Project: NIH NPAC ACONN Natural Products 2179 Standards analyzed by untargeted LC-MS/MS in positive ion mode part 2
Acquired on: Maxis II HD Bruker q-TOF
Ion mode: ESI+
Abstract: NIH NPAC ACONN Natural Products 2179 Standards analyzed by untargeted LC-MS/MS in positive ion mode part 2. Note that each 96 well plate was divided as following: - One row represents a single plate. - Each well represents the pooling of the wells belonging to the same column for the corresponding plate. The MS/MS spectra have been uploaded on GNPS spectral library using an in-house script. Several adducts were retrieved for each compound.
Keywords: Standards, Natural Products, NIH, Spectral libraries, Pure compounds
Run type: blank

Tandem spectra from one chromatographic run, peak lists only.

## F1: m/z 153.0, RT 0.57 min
{"peakList": {"79.0": 28, "89.0": 8, "93.1": 8, "95.1": 11, "97.0": 100, "105.0": 12, "105.1": 4, "105.9": 10, "109.0": 22, "110.0": 10, "111.0": 9, "123.0": 22, "141.0": 10, "141.0": 17, "153.0": 7}}

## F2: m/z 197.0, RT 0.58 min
{"peakList": {"71.0": 16, "79.0": 19, "79.0": 13, "87.9": 9, "91.1": 10, "99.9": 11, "106.0": 9, "107.1": 8, "109.0": 12, "125.0": 12, "135.0": 100, "135.1": 10, "141.1": 12, "144.7": 10, "151.0": 15, "151.0": 12, "153.0": 42, "153.0": 19, "156.0": 12, "161.1": 12, "175.0": 24, "193.0": 10}}

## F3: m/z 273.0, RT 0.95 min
{"peakList": {"79.0": 9, "107.0": 18, "123.0": 9, "124.0": 5, "125.0": 5, "125.0": 6, "137.0": 5, "139.0": 7, "141.0": 22, "143.1": 6, "151.0": 29, "152.0": 7, "152.9": 8, "157.0": 68, "167.0": 8, "167.0": 37, "168.0": 5, "183.0": 7, "185.0": 50, "195.0": 100, "213.0": 25, "214.0": 7}}

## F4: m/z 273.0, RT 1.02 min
{"peakList": {"87.0": 4, "90.9": 5, "97.0": 10, "107.0": 11, "109.0": 4, "123.0": 9, "125.0": 10, "134.9": 5, "139.0": 12, "141.0": 34, "151.0": 20, "157.0": 36, "165.0": 3, "167.0": 4, "167.0": 35, "180.0": 5, "185.0": 5, "185.0": 30, "195.0": 100, "197.1": 4, "198.0": 11, "213.0": 33}}

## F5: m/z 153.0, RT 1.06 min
{"peakList": {"97.0": 100, "105.0": 5, "106.5": 13, "109.0": 11, "109.0": 9, "109.4": 11, "109.7": 10, "110.0": 7, "110.0": 12, "123.0": 5, "123.0": 39, "124.2": 7, "125.0": 8, "134.9": 6, "141.0": 32, "141.0": 6}}

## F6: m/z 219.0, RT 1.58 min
{"peakList": {"72.9": 4, "80.9": 4, "91.0": 5, "99.0": 9, "109.1": 4, "120.9": 5, "123.0": 6, "135.0": 28, "137.0": 5, "141.0": 12, "143.0": 7, "144.0": 48, "151.0": 6, "151.0": 3, "153.0": 20, "159.0": 100, "169.0": 4, "178.9": 4, "194.9": 4, "197.0": 5, "201.0": 5, "219.0": 21}}

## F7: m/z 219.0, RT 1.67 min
{"peakList": {"99.0": 15, "102.9": 5, "105.0": 4, "108.9": 6, "111.0": 5, "123.0": 6, "126.0": 5, "134.9": 4, "135.0": 16, "141.0": 19, "144.0": 60, "153.0": 4, "159.0": 4, "159.0": 100, "160.0": 5, "168.9": 4, "169.0": 6, "169.9": 8, "175.0": 4, "183.9": 4, "197.0": 6, "219.0": 10}}

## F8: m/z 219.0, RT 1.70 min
{"peakList": {"87.9": 4, "99.6": 5, "117.5": 3, "118.9": 4, "121.0": 3, "121.5": 4, "126.0": 3, "131.0": 3, "135.0": 9, "139.0": 3, "141.0": 11, "143.0": 3, "143.0": 3, "143.9": 3, "144.0": 42, "153.0": 5, "159.0": 3, "159.0": 100, "160.0": 3, "201.0": 7, "219.0": 3, "219.0": 15}}

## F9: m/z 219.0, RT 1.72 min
{"peakList": {"79.0": 3, "81.0": 3, "90.9": 4, "97.0": 5, "99.0": 3, "109.0": 3, "121.0": 6, "123.0": 5, "135.0": 17, "141.0": 13, "142.0": 4, "143.0": 3, "144.0": 32, "153.0": 15, "159.0": 5, "159.0": 100, "162.0": 4, "164.0": 3, "171.0": 4, "178.9": 5, "204.0": 3, "219.0": 5}}

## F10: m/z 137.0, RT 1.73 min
{"peakList": {"70.0": 5, "78.0": 9, "78.5": 27, "79.0": 6, "80.0": 5, "86.0": 10, "87.0": 35, "87.5": 87, "88.0": 5, "95.0": 33, "96.0": 27, "96.4": 5, "96.5": 100, "97.0": 9, "97.5": 5, "104.0": 12, "105.0": 6, "105.5": 14, "108.0": 11, "108.5": 16, "116.0": 10, "117.5": 21}}

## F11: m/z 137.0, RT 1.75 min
{"peakList": {"78.5": 17, "79.0": 9, "85.9": 5, "86.0": 10, "87.0": 48, "87.5": 92, "88.0": 4, "95.0": 33, "95.1": 4, "96.0": 30, "96.5": 100, "97.0": 9, "97.5": 6, "99.0": 5, "104.0": 25, "105.0": 5, "105.0": 7, "105.5": 5, "108.5": 10, "113.0": 8, "117.0": 4, "117.5": 18}}

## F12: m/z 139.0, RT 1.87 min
{"peakList": {"78.0": 18, "79.0": 73, "79.0": 50, "87.0": 78, "87.5": 89, "88.0": 35, "89.5": 24, "95.0": 38, "96.0": 29, "96.5": 100, "97.0": 78, "98.0": 18, "98.5": 20, "98.5": 56, "99.0": 20, "102.0": 19, "104.0": 20, "117.0": 14, "117.5": 19, "118.9": 25, "123.0": 12, "139.0": 16}}

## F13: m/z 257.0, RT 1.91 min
{"peakList": {"72.9": 5, "79.0": 29, "90.9": 8, "95.1": 2, "102.0": 3, "109.0": 4, "118.9": 2, "119.9": 7, "120.9": 2, "129.9": 3, "133.9": 2, "135.0": 100, "137.9": 3, "139.0": 6, "151.0": 13, "153.0": 50, "154.0": 3, "157.4": 3, "160.9": 2, "169.0": 14, "178.9": 4, "197.0": 12}}

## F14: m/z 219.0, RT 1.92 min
{"peakList": {"79.0": 4, "79.0": 5, "93.0": 6, "97.0": 8, "99.0": 10, "117.0": 3, "121.0": 4, "121.9": 4, "135.0": 29, "140.8": 6, "141.0": 22, "144.0": 39, "145.0": 3, "146.0": 4, "153.0": 11, "159.0": 100, "177.0": 4, "178.0": 5, "201.0": 6, "204.0": 4, "214.0": 5, "219.0": 13}}

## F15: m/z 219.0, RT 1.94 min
{"peakList": {"72.9": 4, "79.0": 4, "79.0": 4, "99.0": 5, "109.0": 3, "118.9": 8, "119.9": 4, "120.9": 5, "123.0": 7, "135.0": 9, "137.5": 4, "141.0": 25, "144.0": 6, "144.0": 31, "150.9": 3, "153.0": 11, "159.0": 6, "159.0": 100, "161.0": 3, "169.0": 4, "175.0": 4, "219.0": 14}}

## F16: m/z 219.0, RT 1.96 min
{"peakList": {"79.0": 5, "97.0": 9, "100.9": 5, "117.0": 8, "119.1": 4, "124.0": 4, "126.0": 4, "134.9": 7, "135.0": 20, "140.9": 4, "141.0": 20, "142.0": 8, "144.0": 53, "145.0": 9, "151.0": 8, "153.0": 6, "154.9": 4, "159.0": 100, "177.0": 4, "202.0": 6, "219.0": 18, "219.1": 5}}

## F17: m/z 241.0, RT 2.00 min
{"peakList": {"84.9": 3, "85.0": 100, "88.9": 2, "100.0": 4, "103.0": 30, "117.0": 3, "117.1": 3, "121.0": 10, "121.9": 3, "135.0": 21, "139.0": 10, "153.0": 14, "157.0": 2, "163.0": 47, "170.0": 3, "171.0": 8, "180.9": 2, "181.0": 62, "183.0": 3, "199.0": 16, "201.0": 3, "235.1": 3}}

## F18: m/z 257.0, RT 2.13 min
{"peakList": {"75.7": 3, "79.0": 13, "90.9": 8, "101.8": 5, "102.0": 8, "105.0": 3, "118.9": 10, "120.0": 6, "120.9": 6, "130.9": 3, "135.0": 100, "138.0": 5, "138.9": 5, "151.0": 19, "153.0": 56, "155.0": 3, "157.0": 5, "169.0": 13, "178.9": 18, "197.0": 24, "198.0": 3, "216.0": 3}}

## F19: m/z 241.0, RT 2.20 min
{"peakList": {"85.0": 100, "90.9": 2, "103.0": 28, "107.0": 3, "107.1": 2, "118.9": 4, "119.0": 2, "121.0": 3, "128.5": 3, "135.0": 23, "139.0": 4, "140.0": 4, "141.0": 2, "153.0": 10, "162.9": 2, "163.0": 37, "171.0": 4, "171.3": 2, "172.0": 2, "173.0": 2, "181.0": 52, "199.0": 17}}

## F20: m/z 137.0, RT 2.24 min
{"peakList": {"73.0": 5, "78.0": 16, "78.0": 3, "78.5": 16, "86.0": 9, "87.0": 48, "87.1": 4, "87.5": 44, "95.0": 41, "96.0": 45, "96.5": 9, "96.5": 100, "99.0": 4, "101.0": 3, "102.0": 3, "104.0": 18, "105.5": 6, "106.5": 4, "108.5": 8, "110.0": 3, "116.0": 10, "117.5": 8}}

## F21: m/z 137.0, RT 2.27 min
{"peakList": {"70.8": 2, "78.5": 16, "79.0": 2, "82.0": 2, "83.1": 2, "86.0": 10, "86.2": 2, "87.0": 16, "87.5": 71, "88.0": 2, "95.0": 30, "95.5": 6, "96.0": 28, "96.4": 3, "96.5": 100, "99.5": 4, "104.0": 3, "104.0": 24, "105.5": 2, "107.0": 2, "108.5": 4, "117.5": 2}}

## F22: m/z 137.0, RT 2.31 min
{"peakList": {"77.0": 3, "77.0": 3, "78.0": 17, "78.4": 4, "78.5": 23, "86.0": 8, "87.0": 31, "87.5": 70, "87.9": 4, "90.5": 6, "95.0": 40, "96.0": 21, "96.5": 100, "98.5": 3, "99.5": 10, "104.0": 24, "105.5": 4, "108.5": 4, "116.0": 10, "117.5": 12, "118.0": 6, "125.0": 6}}

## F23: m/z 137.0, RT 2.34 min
{"peakList": {"78.0": 8, "78.5": 25, "86.0": 19, "87.0": 38, "87.1": 3, "87.2": 4, "87.5": 100, "87.9": 3, "88.0": 10, "88.5": 6, "95.0": 40, "96.0": 43, "96.5": 97, "97.0": 8, "97.5": 3, "99.5": 3, "104.0": 14, "106.1": 3, "108.5": 14, "108.5": 3, "116.0": 5, "117.5": 9}}

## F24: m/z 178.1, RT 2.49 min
{"peakList": {"78.5": 12, "86.0": 17, "88.0": 12, "88.5": 11, "90.9": 10, "91.1": 100, "95.0": 25, "96.0": 17, "97.0": 18, "102.0": 11, "104.0": 14, "105.0": 10, "105.0": 11, "106.0": 10, "108.0": 10, "119.0": 30, "125.0": 10, "127.0": 18, "139.0": 12, "159.0": 30, "175.0": 9, "178.1": 28}}

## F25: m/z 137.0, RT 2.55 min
{"peakList": {"75.0": 3, "78.0": 10, "78.4": 3, "78.5": 18, "84.0": 3, "84.5": 3, "86.0": 7, "87.0": 48, "87.5": 71, "87.6": 4, "88.0": 5, "88.6": 2, "95.0": 30, "96.0": 25, "96.5": 100, "97.0": 3, "104.0": 32, "107.5": 2, "108.5": 6, "116.0": 3, "117.5": 4, "125.0": 5}}

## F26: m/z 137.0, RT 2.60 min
{"peakList": {"78.0": 11, "78.5": 9, "86.0": 11, "87.0": 3, "87.0": 17, "87.5": 46, "91.7": 2, "95.0": 41, "96.0": 3, "96.0": 23, "96.5": 100, "99.5": 5, "100.0": 2, "104.0": 8, "108.5": 2, "109.5": 3, "116.0": 2, "117.5": 2, "118.1": 3, "118.9": 3, "125.0": 3, "137.0": 3}}

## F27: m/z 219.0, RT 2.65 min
{"peakList": {"79.0": 8, "108.0": 5, "109.0": 6, "119.0": 4, "126.0": 4, "135.0": 20, "135.0": 5, "137.9": 5, "141.0": 5, "141.0": 14, "143.0": 5, "144.0": 46, "146.0": 6, "153.0": 14, "157.0": 10, "158.0": 4, "159.0": 100, "171.0": 4, "177.0": 8, "177.0": 4, "219.0": 19, "219.1": 5}}

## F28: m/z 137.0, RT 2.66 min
{"peakList": {"78.0": 15, "78.5": 23, "86.0": 8, "87.0": 32, "87.5": 100, "87.9": 3, "88.0": 5, "88.5": 2, "95.0": 34, "96.0": 15, "96.5": 8, "96.5": 46, "96.6": 2, "99.0": 3, "99.5": 3, "104.0": 14, "104.5": 3, "108.5": 6, "116.0": 2, "117.5": 16, "121.0": 3, "126.5": 3}}

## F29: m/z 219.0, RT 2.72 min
{"peakList": {"79.0": 8, "90.9": 8, "92.0": 8, "97.0": 9, "100.9": 8, "111.0": 5, "123.0": 11, "125.0": 7, "125.5": 6, "126.0": 5, "135.0": 10, "139.0": 8, "141.0": 30, "144.0": 80, "150.9": 6, "151.0": 6, "153.0": 7, "159.0": 5, "159.0": 100, "162.0": 6, "219.0": 23, "219.1": 6}}

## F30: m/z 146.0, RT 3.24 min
{"peakList": {"71.9": 14, "77.0": 13, "87.5": 78, "88.9": 11, "90.9": 5, "92.9": 13, "95.0": 28, "95.1": 18, "96.5": 100, "108.5": 19, "117.0": 19, "117.5": 53, "117.9": 12, "118.1": 11}}

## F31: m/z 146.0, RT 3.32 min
{"peakList": {"71.9": 9, "78.0": 12, "78.5": 13, "86.0": 7, "87.0": 14, "87.5": 62, "95.0": 14, "96.0": 33, "96.5": 100, "97.5": 10, "99.0": 11, "101.0": 10, "101.0": 6, "104.0": 17, "108.5": 33, "117.5": 8, "134.9": 5}}

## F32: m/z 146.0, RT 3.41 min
{"peakList": {"78.0": 11, "78.5": 28, "86.0": 13, "87.0": 20, "87.5": 49, "87.6": 9, "92.9": 6, "96.5": 100, "104.0": 17, "117.5": 12, "132.9": 10, "135.9": 8}}

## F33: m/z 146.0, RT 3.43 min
{"peakList": {"77.0": 11, "78.5": 18, "86.5": 11, "87.5": 61, "88.5": 5, "91.1": 15, "95.0": 22, "95.2": 7, "95.3": 13, "95.5": 14, "96.0": 44, "96.5": 100, "103.0": 15, "104.0": 26, "108.5": 12, "117.5": 21}}

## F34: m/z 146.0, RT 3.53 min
{"peakList": {"72.9": 4, "78.5": 7, "86.0": 11, "87.0": 8, "87.5": 17, "95.0": 7, "95.0": 7, "95.2": 4, "96.0": 10, "96.5": 100, "99.5": 8, "104.0": 6, "105.5": 11, "116.0": 16, "117.5": 8}}

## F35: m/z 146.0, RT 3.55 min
{"peakList": {"70.0": 10, "72.9": 8, "78.5": 10, "86.0": 41, "87.0": 17, "87.4": 14, "87.5": 53, "87.9": 4, "89.0": 7, "95.0": 40, "96.0": 33, "96.4": 11, "96.5": 100, "96.7": 10, "100.9": 10, "104.0": 11, "108.0": 12, "116.0": 12, "117.5": 8, "122.0": 6, "124.5": 10}}

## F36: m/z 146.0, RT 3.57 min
{"peakList": {"78.0": 8, "78.5": 8, "86.0": 12, "87.5": 43, "90.9": 4, "93.3": 3, "95.0": 40, "96.5": 100, "104.0": 18, "116.0": 8, "117.0": 11, "134.0": 6, "140.9": 7}}

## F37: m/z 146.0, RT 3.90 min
{"peakList": {"78.5": 35, "87.5": 17, "89.0": 6, "89.5": 16, "95.0": 13, "96.5": 100}}

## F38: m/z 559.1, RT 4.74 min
{"peakList": {"289.0": 1, "301.1": 1, "302.1": 1, "357.1": 1, "375.1": 1, "559.0": 1, "559.1": 100, "559.4": 2, "559.5": 1}}

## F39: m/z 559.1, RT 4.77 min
{"peakList": {"73.0": 1, "225.1": 2, "227.0": 2, "232.0": 1, "288.0": 1, "301.1": 1, "357.1": 1, "373.1": 1, "559.1": 100, "559.4": 2, "559.5": 1}}

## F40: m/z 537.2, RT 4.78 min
{"peakList": {"73.0": 19, "91.1": 14, "167.1": 12, "223.1": 28, "225.0": 100, "226.0": 12, "267.0": 11, "282.3": 17, "283.0": 13, "285.0": 53, "286.0": 12, "299.1": 31, "300.1": 15, "301.1": 9, "303.0": 10, "355.1": 83, "356.1": 9, "357.1": 11, "371.1": 20, "372.1": 7, "373.1": 11, "497.3": 22}}

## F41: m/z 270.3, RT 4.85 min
{"peakList": {"76.9": 10, "105.0": 9, "109.0": 6, "117.0": 10, "124.5": 9, "133.0": 5, "137.1": 5, "139.0": 6, "149.9": 13, "159.0": 5, "167.0": 4, "190.0": 7, "198.1": 8, "235.6": 6, "246.8": 5, "247.6": 5, "270.1": 4, "270.3": 100, "270.3": 15}}

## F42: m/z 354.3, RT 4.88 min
{"peakList": {"75.0": 12, "77.0": 22, "79.0": 100, "85.0": 12, "95.0": 25, "97.0": 31, "98.0": 15, "99.1": 32, "102.9": 15, "113.1": 18, "117.1": 51, "131.1": 14, "131.1": 15, "132.1": 15, "134.0": 18, "145.1": 12, "165.1": 19, "204.9": 13, "226.3": 12, "303.3": 16, "313.3": 59, "331.3": 35}}

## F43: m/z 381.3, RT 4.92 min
{"peakList": {"105.1": 11, "127.0": 5, "155.0": 6, "159.0": 5, "215.0": 11, "241.9": 10, "248.9": 5, "249.2": 13, "266.2": 7, "321.3": 15, "346.8": 13, "359.0": 11, "376.5": 4, "381.2": 27, "381.3": 100}}

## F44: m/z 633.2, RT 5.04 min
{"peakList": {"91.1": 1, "225.0": 1, "225.1": 1, "227.0": 2, "357.1": 1, "373.1": 1, "375.1": 1, "633.0": 1, "633.2": 100, "633.5": 1}}

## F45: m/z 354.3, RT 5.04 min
{"peakList": {"73.0": 17, "79.0": 32, "91.1": 52, "93.0": 13, "93.0": 19, "99.1": 31, "117.1": 34, "131.1": 13, "134.7": 30, "159.0": 15, "162.1": 15, "170.0": 19, "196.9": 16, "260.0": 18, "267.3": 13, "269.0": 36, "285.0": 100, "295.2": 16, "325.0": 13, "331.3": 51, "339.0": 14, "349.3": 15}}

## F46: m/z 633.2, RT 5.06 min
{"peakList": {"73.0": 1, "223.1": 1, "224.1": 1, "225.1": 1, "227.0": 1, "287.0": 1, "299.1": 1, "300.1": 1, "301.1": 2, "302.1": 1, "357.1": 2, "358.1": 1, "359.1": 1, "375.1": 1, "633.2": 100, "633.5": 1}}

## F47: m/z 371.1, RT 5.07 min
{"peakList": {"73.0": 42, "74.0": 6, "91.1": 25, "109.1": 14, "149.0": 10, "167.1": 17, "169.0": 27, "225.0": 15, "227.0": 9, "267.0": 28, "268.0": 10, "269.0": 54, "270.0": 12, "281.0": 6, "282.2": 6, "283.0": 17, "285.0": 100, "286.0": 12, "299.0": 7, "299.1": 6, "355.1": 34, "371.2": 13}}

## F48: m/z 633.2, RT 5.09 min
{"peakList": {"181.0": 1, "185.9": 1, "198.0": 1, "223.9": 1, "225.0": 1, "226.1": 1, "287.0": 1, "299.1": 2, "300.1": 1, "301.1": 2, "303.1": 1, "357.1": 1, "363.0": 2, "464.3": 1, "483.3": 1, "617.4": 1, "633.0": 2, "633.1": 4, "633.2": 100, "633.4": 1, "633.4": 4, "633.5": 4}}

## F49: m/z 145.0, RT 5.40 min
{"peakList": {"80.9": 7, "92.9": 4, "122.0": 100, "124.0": 6, "132.0": 21, "145.1": 6}}

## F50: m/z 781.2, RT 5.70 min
{"peakList": {"73.0": 1, "91.1": 2, "167.1": 1, "225.0": 2, "227.0": 1, "285.0": 1, "286.0": 1, "287.0": 1, "299.1": 1, "300.1": 1, "301.1": 2, "302.1": 1, "303.1": 1, "356.1": 1, "357.1": 2, "358.1": 1, "359.1": 1, "361.0": 1, "362.0": 1, "374.1": 1, "781.1": 1, "781.2": 100}}

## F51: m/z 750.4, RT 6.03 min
{"peakList": {"331.1": 4, "333.1": 3, "387.2": 2, "471.2": 1, "472.2": 1, "487.2": 2, "489.2": 1, "505.2": 2, "631.4": 2, "637.3": 2, "653.3": 2, "677.3": 2, "693.3": 10, "694.4": 3, "695.4": 4, "709.4": 100, "710.3": 1, "710.4": 32, "711.4": 29, "712.4": 2, "712.4": 3, "750.5": 1}}

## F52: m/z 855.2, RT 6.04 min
{"peakList": {"91.1": 1, "225.0": 2, "226.0": 1, "227.0": 1, "285.0": 2, "287.0": 1, "299.1": 2, "300.1": 1, "301.1": 2, "355.1": 1, "356.1": 2, "357.1": 3, "358.1": 2, "359.1": 1, "360.0": 1, "361.0": 2, "371.1": 1, "372.1": 1, "373.1": 2, "374.1": 2, "855.1": 2, "855.2": 100}}

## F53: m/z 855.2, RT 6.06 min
{"peakList": {"91.1": 3, "167.1": 2, "223.1": 2, "225.0": 2, "226.0": 2, "227.0": 1, "285.0": 2, "286.0": 2, "287.0": 3, "299.1": 3, "300.1": 2, "301.1": 3, "302.1": 2, "303.1": 1, "355.1": 3, "356.1": 2, "357.1": 3, "358.1": 1, "361.0": 2, "371.1": 1, "373.1": 2, "855.2": 100}}

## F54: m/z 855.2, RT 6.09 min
{"peakList": {"73.0": 6, "91.1": 7, "225.0": 7, "227.0": 3, "282.1": 3, "285.0": 2, "287.0": 3, "289.0": 2, "299.1": 5, "300.1": 4, "301.1": 3, "303.1": 3, "355.1": 2, "356.1": 3, "357.1": 3, "359.0": 2, "361.0": 4, "372.1": 3, "429.1": 2, "700.1": 2, "855.0": 2, "855.2": 100}}

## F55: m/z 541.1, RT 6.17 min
{"peakList": {"132.0": 1, "184.9": 2, "227.0": 1, "231.0": 1, "242.9": 1, "255.9": 1, "256.3": 1, "267.0": 1, "297.9": 1, "318.0": 1, "324.3": 1, "336.9": 1, "339.0": 1, "359.8": 1, "371.2": 1, "372.2": 1, "373.0": 1, "374.0": 1, "499.3": 1, "541.1": 100}}

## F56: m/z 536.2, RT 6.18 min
{"peakList": {"91.1": 19, "147.1": 7, "149.0": 18, "167.1": 27, "223.1": 7, "226.9": 5, "239.1": 7, "281.0": 12, "282.3": 16, "283.0": 13, "299.1": 100, "300.1": 15, "301.1": 6, "341.0": 5, "345.0": 16, "346.0": 6, "359.0": 6, "360.0": 5, "415.0": 22, "416.0": 6, "503.1": 15, "504.1": 6}}

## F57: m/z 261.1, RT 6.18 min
{"peakList": {"74.9": 5, "96.5": 7, "99.2": 7, "105.0": 8, "108.0": 4, "124.9": 5, "131.0": 7, "132.1": 8, "146.1": 5, "161.1": 6, "170.1": 6, "171.0": 13, "173.1": 7, "205.0": 6, "210.9": 12, "220.9": 6, "228.9": 14, "233.9": 7, "244.9": 6, "245.2": 10, "246.9": 11, "261.1": 100}}

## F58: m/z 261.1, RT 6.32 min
{"peakList": {"102.9": 4, "105.0": 8, "117.0": 4, "122.1": 4, "123.0": 4, "145.1": 9, "149.1": 4, "155.0": 4, "155.1": 3, "157.0": 7, "164.1": 4, "171.0": 5, "181.0": 11, "194.0": 6, "205.1": 5, "205.3": 5, "220.1": 4, "220.9": 8, "228.9": 7, "251.9": 5, "261.1": 100, "261.2": 4}}

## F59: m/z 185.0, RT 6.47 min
{"peakList": {"75.9": 5, "82.1": 4, "92.9": 2, "99.0": 5, "100.0": 4, "103.0": 1, "117.0": 100, "118.0": 4, "118.0": 20, "118.9": 4, "119.0": 5, "120.9": 3, "127.0": 21, "127.2": 2, "128.0": 5, "128.9": 3, "133.0": 3, "139.0": 3, "149.0": 4}}

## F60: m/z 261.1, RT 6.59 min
{"peakList": {"91.1": 3, "102.9": 2, "103.1": 7, "105.1": 4, "111.0": 3, "122.1": 3, "131.0": 4, "145.1": 4, "147.1": 4, "156.0": 3, "161.1": 5, "165.1": 3, "171.0": 21, "173.0": 2, "189.1": 3, "191.0": 2, "194.0": 7, "210.9": 5, "220.2": 3, "228.9": 13, "238.9": 3, "261.1": 100}}

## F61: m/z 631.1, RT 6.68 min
{"peakList": {"91.0": 1, "91.1": 1, "101.0": 1, "133.0": 1, "159.0": 4, "227.0": 3, "236.9": 1, "255.1": 1, "287.0": 1, "309.0": 1, "324.9": 1, "326.9": 1, "388.3": 1, "449.9": 1, "563.0": 1, "564.8": 1, "629.6": 1, "630.9": 1, "631.1": 100, "631.2": 1, "631.3": 2, "631.4": 4}}

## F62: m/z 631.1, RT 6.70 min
{"peakList": {"91.0": 10, "115.1": 1, "123.9": 2, "159.0": 5, "163.0": 2, "184.5": 2, "227.0": 1, "228.0": 2, "267.1": 2, "273.0": 2, "287.0": 1, "352.9": 1, "398.2": 2, "399.0": 1, "405.3": 1, "460.3": 1, "619.4": 2, "628.8": 2, "629.5": 1, "631.1": 100, "631.3": 2, "631.4": 15}}

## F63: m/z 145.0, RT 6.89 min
{"peakList": {"74.1": 2, "80.9": 3, "94.0": 3, "99.0": 14, "104.0": 1, "121.9": 3, "122.0": 100, "123.0": 3, "132.0": 16}}
